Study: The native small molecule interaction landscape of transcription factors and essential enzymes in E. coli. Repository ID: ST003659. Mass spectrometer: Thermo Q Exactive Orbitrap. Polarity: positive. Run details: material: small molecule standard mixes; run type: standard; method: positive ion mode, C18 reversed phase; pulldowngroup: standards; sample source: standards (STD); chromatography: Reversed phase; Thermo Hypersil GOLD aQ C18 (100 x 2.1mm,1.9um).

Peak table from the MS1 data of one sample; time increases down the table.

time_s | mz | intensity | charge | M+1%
432 | 768.635 | 4.8e4 | - | -
432 | 155.106 | 4.4e4 | - | -
432 | 265.142 | 4.3e4 | - | -
432 | 321.279 | 4.2e4 | - | -
433 | 695.443 | 1.0e5 | - | -
433 | 547.471 | 8.7e4 | - | -
433 | 667.660 | 7.5e4 | - | -
433 | 611.598 | 6.0e4 | - | -
433 | 428.363 | 5.6e4 | - | -
433 | 311.257 | 4.7e4 | - | -
433 | 295.263 | 4.2e4 | - | -
434 | 453.441 | 2.8e5 | 1 | 32
434 | 516.289 | 8.7e4 | - | -
434 | 332.322 | 6.1e4 | - | -
434 | 275.164 | 5.2e4 | - | -
435 | 358.368 | 2.7e5 | 1 | 28
435 | 501.313 | 1.4e5 | - | -
435 | 609.291 | 9.9e4 | - | -
435 | 225.149 | 5.6e4 | - | -
435 | 387.327 | 3.8e4 | - | -
436 | 500.308 | 2.2e5 | - | -
436 | 533.326 | 1.2e5 | - | -
436 | 303.174 | 8.6e4 | - | -
436 | 429.261 | 7.2e4 | - | -
436 | 534.331 | 6.8e4 | - | -
436 | 453.355 | 6.2e4 | - | -
436 | 715.196 | 5.4e4 | - | -
436 | 193.159 | 4.1e4 | - | -
438 | 463.376 | 9.8e4 | - | -
438 | 405.303 | 8.3e4 | - | -
438 | 227.128 | 6.4e4 | - | -
438 | 455.409 | 6.3e4 | - | -
438 | 191.107 | 5.6e4 | - | -
438 | 547.509 | 5.6e4 | - | -
438 | 389.268 | 5.2e4 | - | -
438 | 311.147 | 5.0e4 | - | -
438 | 269.211 | 4.7e4 | - | -
438 | 457.314 | 4.2e4 | - | -
438 | 647.459 | 2.3e5 | 1 | 52
438 | 503.481 | 9.2e4 | - | -
438 | 535.507 | 6.0e4 | - | -
438 | 439.380 | 5.7e4 | - | -
438 | 235.133 | 5.3e4 | - | -
438 | 607.390 | 4.4e4 | - | -
440 | 561.486 | 3.1e5 | 1 | 45
440 | 647.423 | 1.7e5 | 1 | 50
440 | 567.535 | 1.5e5 | - | -
440 | 627.286 | 7.7e4 | - | -
440 | 167.070 | 5.6e4 | - | -
440 | 221.154 | 4.8e4 | - | -
441 | 312.316 | 2.2e5 | - | -
441 | 346.348 | 1.1e5 | - | -
441 | 427.245 | 8.5e4 | - | -
441 | 670.467 | 8.3e4 | - | -
441 | 336.122 | 5.9e4 | - | -
441 | 513.232 | 5.5e4 | - | -
441 | 341.267 | 5.0e4 | - | -
441 | 282.221 | 4.9e4 | - | -
441 | 605.513 | 4.7e4 | - | -
441 | 367.356 | 4.3e4 | - | -
442 | 314.342 | 6.6e4 | - | -
442 | 575.539 | 6.3e4 | - | -
442 | 171.033 | 5.8e4 | - | -
442 | 442.408 | 5.4e4 | - | -
443 | 379.282 | 6.4e4 | - | -
443 | 579.533 | 5.9e4 | - | -
443 | 697.365 | 5.5e4 | - | -
443 | 197.117 | 5.4e4 | - | -
443 | 589.517 | 5.1e4 | - | -
444 | 651.651 | 2.4e5 | 1 | 38
444 | 413.363 | 2.3e5 | - | -
444 | 372.374 | 1.6e5 | - | -
444 | 383.369 | 8.8e4 | - | -
444 | 158.964 | 8.6e4 | - | -
444 | 556.530 | 7.5e4 | - | -
444 | 211.133 | 6.6e4 | - | -
444 | 269.283 | 5.7e4 | - | -
444 | 376.341 | 5.3e4 | - | -
444 | 251.164 | 5.3e4 | - | -
444 | 714.504 | 4.9e4 | - | -
444 | 481.817 | 4.7e4 | - | -
445 | 340.358 | 2.5e5 | - | -
445 | 221.084 | 2.1e5 | - | -
445 | 295.103 | 1.7e5 | - | -
445 | 903.903 | 1.6e5 | 1 | 79
445 | 605.300 | 1.5e5 | - | -
445 | 310.300 | 1.3e5 | - | -
445 | 649.402 | 1.3e5 | 1 | 50
445 | 309.326 | 1.2e5 | - | -
445 | 362.926 | 1.1e5 | - | -
445 | 443.297 | 1.1e5 | - | -
445 | 327.307 | 9.8e4 | - | -
445 | 666.687 | 8.3e4 | - | -
445 | 287.276 | 7.9e4 | - | -
445 | 341.323 | 7.5e4 | - | -
445 | 216.923 | 7.0e4 | - | -
445 | 245.230 | 6.4e4 | - | -
445 | 241.038 | 6.0e4 | - | -
445 | 624.642 | 5.8e4 | - | -
445 | 512.503 | 5.4e4 | - | -
445 | 659.288 | 5.4e4 | - | -
445 | 547.509 | 5.3e4 | - | -
445 | 209.078 | 4.7e4 | - | -
445 | 186.149 | 4.7e4 | - | -
446 | 443.140 | 2.6e5 | 1 | 37
446 | 239.095 | 1.6e5 | - | -
446 | 225.043 | 9.6e4 | - | -
446 | 281.051 | 9.1e4 | - | -
446 | 441.319 | 4.6e4 | - | -
447 | 479.482 | 2.2e5 | 1 | 35
447 | 660.532 | 2.2e5 | 1 | 52
447 | 575.501 | 1.7e5 | 1 | 43
447 | 431.373 | 1.0e5 | - | -
447 | 619.565 | 6.7e4 | - | -
447 | 519.139 | 5.9e4 | - | -
447 | 299.258 | 5.4e4 | - | -
447 | 267.232 | 5.4e4 | - | -
447 | 311.147 | 5.0e4 | - | -
447 | 245.078 | 4.9e4 | - | -
448 | 942.582 | 1.4e5 | - | -
448 | 549.523 | 1.0e5 | - | -
448 | 414.365 | 6.2e4 | - | -
448 | 291.194 | 5.1e4 | - | -
449 | 447.346 | 2.1e5 | 1 | 32
449 | 579.547 | 2.0e5 | - | -
449 | 581.526 | 2.0e5 | 1 | 46
449 | 469.330 | 1.3e5 | - | -
449 | 429.373 | 9.5e4 | - | -
449 | 755.570 | 9.4e4 | - | -
449 | 603.506 | 9.2e4 | - | -
449 | 483.440 | 8.1e4 | - | -
449 | 601.527 | 8.0e4 | - | -
449 | 439.340 | 7.2e4 | - | -
449 | 517.498 | 6.7e4 | - | -
449 | 605.549 | 6.5e4 | - | -
449 | 221.190 | 4.4e4 | - | -
450 | 223.205 | 4.9e4 | - | -
450 | 447.166 | 4.9e4 | - | -
451 | 498.279 | 9.3e4 | - | -
451 | 753.428 | 7.2e4 | - | -
451 | 603.534 | 5.1e4 | - | -
452 | 701.589 | 2.7e5 | 1 | 53
452 | 580.551 | 8.4e4 | - | -
452 | 167.034 | 6.5e4 | - | -
452 | 425.362 | 6.5e4 | - | -
452 | 373.236 | 5.4e4 | - | -
452 | 193.159 | 4.4e4 | - | -
452 | 335.219 | 4.3e4 | - | -
453 | 607.565 | 8.5e4 | - | -
453 | 696.269 | 8.1e4 | - | -
453 | 751.561 | 5.6e4 | - | -
453 | 659.559 | 5.5e4 | - | -
453 | 175.026 | 5.0e4 | - | -
453 | 253.180 | 4.9e4 | - | -
453 | 253.252 | 4.4e4 | - | -
453 | 341.158 | 4.3e4 | - | -
454 | 599.428 | 7.9e4 | - | -
454 | 336.122 | 4.9e4 | - | -
455 | 589.518 | 7.4e4 | - | -
455 | 275.164 | 4.3e4 | - | -
457 | 658.510 | 5.1e4 | - | -
457 | 337.272 | 4.5e4 | - | -
457 | 250.188 | 3.8e4 | - | -
458 | 531.407 | 8.9e4 | - | -
459 | 503.455 | 2.1e5 | 1 | 31
459 | 321.277 | 1.0e5 | - | -
459 | 343.173 | 8.4e4 | - | -
459 | 316.312 | 7.6e4 | - | -
459 | 209.190 | 5.0e4 | - | -
459 | 325.272 | 4.5e4 | - | -
460 | 609.601 | 2.2e5 | - | -
460 | 491.408 | 6.6e4 | - | -
460 | 311.257 | 5.4e4 | - | -
460 | 505.423 | 4.9e4 | - | -
460 | 483.440 | 4.8e4 | - | -
460 | 367.172 | 4.2e4 | - | -
460 | 647.560 | 4.2e4 | - | -
461 | 586.437 | 1.5e5 | - | -
461 | 335.219 | 5.1e4 | - | -
461 | 280.162 | 5.0e4 | - | -
461 | 451.358 | 3.9e4 | - | -
462 | 603.531 | 2.7e5 | 1 | 42
462 | 428.381 | 1.5e5 | - | -
462 | 640.231 | 1.3e5 | - | -
462 | 609.581 | 1.0e5 | - | -
462 | 661.575 | 8.3e4 | - | -
462 | 636.532 | 7.9e4 | - | -
462 | 459.404 | 6.2e4 | - | -
462 | 271.226 | 4.5e4 | - | -
462 | 321.131 | 4.5e4 | - | -
463 | 299.294 | 2.9e5 | - | -
463 | 301.292 | 1.4e5 | - | -
463 | 655.317 | 9.3e4 | - | -
463 | 670.438 | 8.4e4 | - | -
463 | 683.434 | 7.1e4 | - | -
463 | 670.336 | 6.9e4 | - | -
463 | 382.318 | 6.1e4 | - | -
463 | 642.407 | 5.1e4 | - | -
464 | 579.533 | 3.0e5 | 1 | 40
464 | 362.926 | 6.8e4 | - | -
